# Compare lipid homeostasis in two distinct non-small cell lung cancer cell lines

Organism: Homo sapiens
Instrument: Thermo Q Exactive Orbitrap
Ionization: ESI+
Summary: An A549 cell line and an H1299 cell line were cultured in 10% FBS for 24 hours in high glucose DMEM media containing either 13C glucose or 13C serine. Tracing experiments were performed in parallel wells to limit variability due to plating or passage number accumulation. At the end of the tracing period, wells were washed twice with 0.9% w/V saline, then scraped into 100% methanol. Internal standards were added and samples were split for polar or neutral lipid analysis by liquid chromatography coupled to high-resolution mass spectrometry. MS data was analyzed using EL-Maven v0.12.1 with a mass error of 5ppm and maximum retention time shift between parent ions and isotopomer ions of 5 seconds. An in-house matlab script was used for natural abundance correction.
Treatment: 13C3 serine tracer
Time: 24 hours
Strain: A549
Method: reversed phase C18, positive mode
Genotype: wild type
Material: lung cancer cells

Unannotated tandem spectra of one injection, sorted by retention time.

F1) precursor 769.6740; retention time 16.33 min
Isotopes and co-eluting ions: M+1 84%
> 197.0103 27;
> 213.0065 32;
> 214.9853 33;
> 229.0006 100;
> 252.1612 20;
> 518.8975 27;
> 699.1677 23;
> 769.6674 32

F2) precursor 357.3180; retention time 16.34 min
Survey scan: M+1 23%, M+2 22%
> 61.0106 8;
> 77.0051 19;
> 79.0208 8;
> 95.0158 100;
> 105.0364 6;
> 117.0729 7;
> 123.0415 4;
> 197.0786 4;
> 209.0790 5;
> 357.3183 4

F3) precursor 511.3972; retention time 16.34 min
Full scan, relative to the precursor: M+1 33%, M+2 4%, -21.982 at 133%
> 53.7896 62;
> 53.8320 63;
> 55.5316 65;
> 91.9903 83;
> 107.1749 86;
> 110.6050 76;
> 117.8216 79;
> 126.3536 91;
> 170.5941 88;
> 175.3879 92;
> 204.6230 93;
> 234.4607 73;
> 494.9231 89;
> 511.3941 100

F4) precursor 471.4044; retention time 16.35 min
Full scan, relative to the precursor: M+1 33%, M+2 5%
> 89.0597 4;
> 151.0235 24;
> 153.0396 54;
> 167.0186 43;
> 169.0344 88;
> 171.0134 10;
> 185.0293 100;
> 237.1332 47;
> 242.1131 5;
> 253.1279 11;
> 405.3205 29

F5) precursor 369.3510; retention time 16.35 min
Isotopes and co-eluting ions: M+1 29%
> 57.0698 10;
> 69.0698 16;
> 71.0854 12;
> 81.0697 38;
> 83.0853 29;
> 95.0853 49;
> 97.1010 14;
> 107.0853 17;
> 109.1010 51;
> 111.1167 12;
> 119.0852 12;
> 121.1007 23;
> 123.1163 24;
> 133.1009 20;
> 135.1164 45;
> 147.1164 69;
> 149.1321 25;
> 161.1321 69;
> 163.1480 12;
> 175.1477 33;
> 189.1634 15;
> 203.1785 13;
> 215.1787 17;
> 243.2103 14;
> 259.2410 13;
> 287.2716 10;
> 324.3251 47;
> 369.3483 100

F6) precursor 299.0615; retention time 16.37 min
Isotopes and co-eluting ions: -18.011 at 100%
> 53.9795 4;
> 62.9814 5;
> 67.0396 5;
> 73.0467 11;
> 78.0735 6;
> 89.0207 6;
> 91.0572 16;
> 116.0121 7;
> 155.0684 7;
> 227.0389 13;
> 267.0188 8;
> 268.9958 22;
> 281.0607 7;
> 283.0481 56;
> 284.0280 7;
> 285.0276 100;
> 299.0612 28

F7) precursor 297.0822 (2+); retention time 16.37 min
> 91.0572 3;
> 266.9984 3;
> 281.0503 10;
> 283.0299 21;
> 299.0610 100

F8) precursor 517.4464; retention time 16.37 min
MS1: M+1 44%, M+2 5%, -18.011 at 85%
> 60.0786 65;
> 67.9828 67;
> 80.9475 100;
> 190.9286 72;
> 191.8171 81;
> 215.7561 75

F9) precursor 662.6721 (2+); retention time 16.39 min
> 58.5943 3;
> 79.9407 4;
> 84.0714 4;
> 84.3699 3;
> 136.0614 4;
> 171.0140 6;
> 173.0106 7;
> 214.7408 3;
> 215.4353 3;
> 251.0285 3;
> 253.2709 13;
> 265.2710 10;
> 266.2748 100;
> 284.2853 12;
> 294.3055 21;
> 305.4978 3;
> 344.9038 4;
> 655.4683 4

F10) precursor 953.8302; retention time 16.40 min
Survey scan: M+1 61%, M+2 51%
> 67.0542 55;
> 81.0697 100;
> 91.9919 93;
> 95.0858 90;
> 106.8866 42;
> 505.7394 56

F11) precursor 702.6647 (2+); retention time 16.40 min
> 50.6897 5;
> 51.5223 5;
> 51.5584 4;
> 70.3811 6;
> 76.0774 6;
> 78.8244 5;
> 105.0698 27;
> 114.1830 5;
> 114.4721 6;
> 114.4808 6;
> 117.0697 18;
> 122.0952 6;
> 131.0853 16;
> 132.0890 7;
> 356.3013 17;
> 382.1248 6;
> 384.3255 70;
> 385.3289 90;
> 401.3508 22;
> 402.3568 45;
> 451.7955 8;
> 699.6710 9;
> 702.6639 100

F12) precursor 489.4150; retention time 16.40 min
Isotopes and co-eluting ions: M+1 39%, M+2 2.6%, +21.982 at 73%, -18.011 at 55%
> 61.7446 38;
> 61.7478 36;
> 68.3721 39;
> 86.8438 44;
> 91.9913 100;
> 97.3715 48;
> 106.6731 44;
> 115.7177 39;
> 223.0759 46;
> 489.4092 59

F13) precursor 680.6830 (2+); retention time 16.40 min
> 73.0432 3;
> 109.5557 3;
> 112.8514 4;
> 146.6336 3;
> 192.1322 4;
> 253.2711 12;
> 264.2690 4;
> 265.2711 7;
> 266.2745 100;
> 283.2827 4;
> 284.2843 12;
> 294.3066 14;
> 350.4327 5;
> 696.4648 5;
> 698.0765 4

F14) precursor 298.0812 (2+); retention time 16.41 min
> 282.0508 11;
> 284.0302 21;
> 300.0615 100

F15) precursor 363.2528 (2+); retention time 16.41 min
> 57.0701 95;
> 149.0232 100

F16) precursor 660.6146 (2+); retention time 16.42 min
> 59.6653 3;
> 75.7140 3;
> 84.1673 3;
> 90.6044 3;
> 91.9917 4;
> 95.4966 4;
> 108.8820 3;
> 113.9741 3;
> 124.8763 3;
> 136.0233 3;
> 143.8843 4;
> 145.6297 4;
> 153.0028 21;
> 155.0187 21;
> 171.0136 100;
> 252.2674 6;
> 252.3880 4;
> 264.2681 81;
> 282.2777 12;
> 292.2983 11;
> 323.0949 4;
> 391.3048 37;
> 407.2959 4;
> 436.7822 4;
> 446.5374 3;
> 625.5719 4;
> 643.5862 25

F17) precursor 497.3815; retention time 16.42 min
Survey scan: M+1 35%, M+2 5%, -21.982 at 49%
> 50.4658 24;
> 53.8085 27;
> 56.4253 24;
> 56.5201 24;
> 66.2212 25;
> 87.3225 29;
> 103.6676 30;
> 284.5212 32;
> 497.3804 100

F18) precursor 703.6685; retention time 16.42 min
> 58.9543 9;
> 72.9709 10;
> 78.9588 11;
> 83.0896 10;
> 91.9976 24;
> 97.1009 9;
> 105.0698 14;
> 184.0733 23;
> 208.8464 11;
> 214.9842 16;
> 216.9644 11;
> 384.3246 18;
> 385.3295 30;
> 386.3299 25;
> 402.3607 12;
> 490.3882 14;
> 703.6656 100

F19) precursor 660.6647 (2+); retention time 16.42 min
> 57.0699 4;
> 69.9914 3;
> 76.6569 3;
> 97.6702 4;
> 153.0032 18;
> 155.0188 15;
> 155.6346 4;
> 171.0137 100;
> 187.5000 4;
> 252.2676 14;
> 264.2679 96;
> 272.1070 3;
> 282.2771 13;
> 290.8501 4;
> 292.3004 7;
> 389.2871 4;
> 391.3050 38;
> 407.2996 6;
> 643.5844 27

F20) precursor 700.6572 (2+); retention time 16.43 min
> 50.1261 11;
> 50.1286 8;
> 53.2012 8;
> 57.8999 9;
> 67.3993 9;
> 89.4371 9;
> 91.9913 22;
> 139.3899 9;
> 167.3057 10;
> 171.0141 29;
> 207.8141 12;
> 215.4562 10;
> 311.2928 37;
> 358.8675 10;
> 388.9256 11;
> 391.3008 13;
> 438.8815 11;
> 498.6127 12;
> 504.8029 12;
> 552.1423 12;
> 658.6118 13;
> 698.2769 13;
> 700.6543 100

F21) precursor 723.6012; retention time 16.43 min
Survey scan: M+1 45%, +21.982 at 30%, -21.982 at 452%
> 94.9450 8;
> 177.9942 9;
> 214.8128 7;
> 238.9180 8;
> 458.7035 10;
> 697.7359 11;
> 723.5978 100

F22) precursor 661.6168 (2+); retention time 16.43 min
> 57.3188 5;
> 59.3318 5;
> 60.3627 4;
> 70.0509 5;
> 77.7256 5;
> 94.6990 6;
> 100.0323 6;
> 103.3885 6;
> 153.0031 21;
> 153.5419 7;
> 155.0188 16;
> 163.6607 6;
> 171.0139 71;
> 172.0141 31;
> 224.4808 5;
> 252.2673 9;
> 264.2680 65;
> 265.2719 100;
> 265.2990 11;
> 282.2789 10;
> 283.2810 14;
> 293.2065 8;
> 293.3036 11;
> 348.0341 7;
> 391.3060 12;
> 392.3074 21;
> 644.5871 23

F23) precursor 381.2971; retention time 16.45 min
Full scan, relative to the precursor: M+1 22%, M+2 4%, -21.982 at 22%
> 91.9978 26;
> 103.0695 13;
> 108.1119 14;
> 119.1286 12;
> 144.1731 15;
> 150.9992 15;
> 229.0003 18;
> 381.2955 100

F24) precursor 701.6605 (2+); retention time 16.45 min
> 105.0697 28;
> 117.0697 11;
> 122.0961 4;
> 131.0853 22;
> 143.0853 5;
> 145.1008 8;
> 355.2981 15;
> 367.2971 7;
> 384.3252 100;
> 401.3513 43;
> 665.5955 9;
> 701.6622 16

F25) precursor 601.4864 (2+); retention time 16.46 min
> 55.0546 15;
> 57.0699 12;
> 63.4915 11;
> 67.0541 50;
> 69.0698 27;
> 71.0853 11;
> 79.0543 11;
> 81.0698 61;
> 83.0854 25;
> 93.0697 13;
> 95.0853 54;
> 97.1011 18;
> 108.8728 11;
> 109.1007 21;
> 121.1011 25;
> 123.1165 11;
> 135.1177 12;
> 197.0108 16;
> 198.9905 22;
> 213.0065 39;
> 214.9855 52;
> 229.0011 100;
> 247.0121 14;
> 256.1082 12;
> 281.1041 13;
> 297.5894 13;
> 601.4941 35;
> 620.8644 13

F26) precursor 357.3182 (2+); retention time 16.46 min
> 61.0105 7;
> 77.0051 20;
> 79.0207 7;
> 93.0362 7;
> 95.0157 100;
> 105.0363 7;
> 117.0725 5;
> 131.0885 3;
> 209.0784 4;
> 215.4860 3;
> 357.3174 4

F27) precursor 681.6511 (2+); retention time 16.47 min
> 61.0866 5;
> 91.9915 5;
> 100.1120 45;
> 107.7364 6;
> 117.1386 13;
> 174.5571 6;
> 244.1465 7;
> 262.1074 6;
> 266.2743 47;
> 267.2789 33;
> 364.3556 21;
> 381.3830 100;
> 645.6284 42

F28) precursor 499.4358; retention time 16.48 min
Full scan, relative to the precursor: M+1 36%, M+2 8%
> 153.0029 19;
> 155.0187 21;
> 171.0137 100;
> 223.1174 8;
> 239.1124 17;
> 391.3067 11;
> 475.3989 12

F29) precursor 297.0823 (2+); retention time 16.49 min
> 91.0573 3;
> 266.9984 3;
> 281.0503 10;
> 283.0298 18;
> 299.0610 100

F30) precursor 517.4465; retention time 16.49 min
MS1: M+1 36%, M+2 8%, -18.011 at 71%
> 63.9788 86;
> 87.0060 79;
> 151.1815 100;
> 170.7924 100;
> 247.7369 89;
> 272.7689 100;
> 354.9617 95

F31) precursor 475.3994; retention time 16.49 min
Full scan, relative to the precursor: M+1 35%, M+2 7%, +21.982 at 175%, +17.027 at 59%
> 57.0699 21;
> 171.0130 100;
> 271.8521 24;
> 355.3589 25;
> 358.8523 26;
> 387.0116 23;
> 389.2656 23;
> 464.7609 21

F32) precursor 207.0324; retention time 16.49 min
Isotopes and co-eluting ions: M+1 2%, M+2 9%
> 60.0556 95;
> 91.1019 32;
> 109.1009 75;
> 133.1014 61;
> 174.1727 38;
> 207.0319 100

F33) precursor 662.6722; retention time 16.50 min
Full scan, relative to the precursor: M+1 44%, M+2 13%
> 84.0716 3;
> 171.0138 9;
> 173.0109 5;
> 183.0790 3;
> 253.2713 12;
> 265.2715 7;
> 266.2746 100;
> 284.2849 12;
> 393.3049 5;
> 645.5848 5

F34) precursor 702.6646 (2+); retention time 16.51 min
> 50.1234 7;
> 60.8981 7;
> 67.0820 8;
> 75.2462 7;
> 81.9401 7;
> 82.2826 8;
> 83.5771 8;
> 105.0696 41;
> 106.0729 10;
> 117.0698 23;
> 131.0853 22;
> 144.2634 8;
> 145.1010 10;
> 201.8648 8;
> 317.0158 9;
> 356.3027 11;
> 384.3253 88;
> 385.3282 100;
> 401.3522 33;
> 402.3535 48;
> 483.5243 11;
> 666.5997 14;
> 702.6636 65

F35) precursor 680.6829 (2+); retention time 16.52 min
> 51.2529 6;
> 52.3178 6;
> 53.3816 6;
> 60.9125 6;
> 67.0238 7;
> 95.4075 6;
> 207.6911 8;
> 229.0582 7;
> 253.2714 13;
> 265.2715 13;
> 266.2743 100;
> 269.2022 8;
> 284.2851 12;
> 323.7518 8;
> 636.4096 8;
> 700.8103 11

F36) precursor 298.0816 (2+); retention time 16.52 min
> 267.9992 3;
> 282.0509 11;
> 284.0301 20;
> 300.0617 100

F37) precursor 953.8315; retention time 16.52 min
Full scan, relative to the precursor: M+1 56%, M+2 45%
> 67.0543 83;
> 81.0695 58;
> 95.0853 76;
> 97.0510 43;
> 153.8780 51;
> 272.7243 55;
> 400.0054 53;
> 498.7807 55;
> 509.9599 53;
> 606.5482 100;
> 919.3534 59

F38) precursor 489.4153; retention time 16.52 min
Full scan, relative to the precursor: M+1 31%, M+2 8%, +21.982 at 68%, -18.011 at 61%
> 82.8965 79;
> 137.0572 97;
> 146.1597 93;
> 203.8948 86;
> 212.9198 98;
> 272.8148 88;
> 289.3175 90;
> 294.7410 85;
> 483.7180 100

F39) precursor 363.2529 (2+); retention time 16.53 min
> 57.0700 85;
> 149.0231 100

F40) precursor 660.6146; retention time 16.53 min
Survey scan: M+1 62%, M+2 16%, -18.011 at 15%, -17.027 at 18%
> 88.1129 3;
> 150.8693 4;
> 153.0034 20;
> 155.0190 26;
> 171.0137 100;
> 252.2667 4;
> 264.2679 34;
> 282.2783 7;
> 391.3048 36;
> 407.2963 4;
> 603.1248 4;
> 643.5850 28

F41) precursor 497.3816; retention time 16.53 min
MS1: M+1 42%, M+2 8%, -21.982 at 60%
> 65.9612 34;
> 70.0561 34;
> 78.9959 29;
> 161.9113 40;
> 173.9982 39;
> 263.3231 34;
> 418.0640 43;
> 497.3807 100

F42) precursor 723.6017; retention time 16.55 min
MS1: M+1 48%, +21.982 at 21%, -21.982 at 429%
> 68.0692 10;
> 104.8602 10;
> 290.1793 10;
> 578.2117 13;
> 723.6007 100

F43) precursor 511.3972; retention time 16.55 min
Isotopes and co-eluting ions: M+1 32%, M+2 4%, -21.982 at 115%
> 105.8880 38;
> 174.0430 37;
> 193.0001 40;
> 200.9930 41;
> 204.8516 41;
> 310.1026 41;
> 363.8709 44;
> 370.8418 44;
> 511.3977 100

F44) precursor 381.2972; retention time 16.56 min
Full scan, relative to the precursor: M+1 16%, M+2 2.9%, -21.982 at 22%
> 67.8835 85;
> 105.9725 80;
> 106.8969 99;
> 293.7750 100

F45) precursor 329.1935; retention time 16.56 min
> 91.9972 7;
> 98.9840 100;
> 123.0412 17;
> 137.0576 7;
> 139.0445 7;
> 152.1194 6;
> 183.0629 12;
> 214.8579 7;
> 255.1197 22

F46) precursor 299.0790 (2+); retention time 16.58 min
> 268.9977 3;
> 283.0477 9;
> 285.0272 20;
> 301.0587 100

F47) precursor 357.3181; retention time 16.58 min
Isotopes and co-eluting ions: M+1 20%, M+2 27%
> 61.0105 6;
> 75.0260 4;
> 77.0052 17;
> 79.0210 4;
> 93.0366 3;
> 95.0158 100;
> 105.0363 5;
> 117.0726 6;
> 131.0885 5;
> 209.0779 5

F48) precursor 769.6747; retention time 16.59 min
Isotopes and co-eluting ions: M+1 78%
> 121.0087 25;
> 152.9180 23;
> 197.0094 28;
> 198.9904 26;
> 213.0055 62;
> 214.9846 48;
> 229.0009 100;
> 336.0056 25;
> 387.6579 28;
> 583.5392 29

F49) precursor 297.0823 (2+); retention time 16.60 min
> 266.9984 5;
> 281.0505 11;
> 283.0298 23;
> 299.0610 100

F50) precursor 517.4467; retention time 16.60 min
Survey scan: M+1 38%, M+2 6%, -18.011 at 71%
> 88.9260 73;
> 101.9846 78;
> 123.0417 85;
> 161.0403 100;
> 166.8637 84;
> 169.1469 92;
> 203.9643 77;
> 356.2909 87;
> 417.4372 91

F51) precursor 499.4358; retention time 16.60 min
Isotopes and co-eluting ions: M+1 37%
> 153.0029 16;
> 155.0189 17;
> 171.0137 100;
> 221.1018 4;
> 223.1176 6;
> 239.1129 15;
> 391.3042 10;
> 475.4004 8
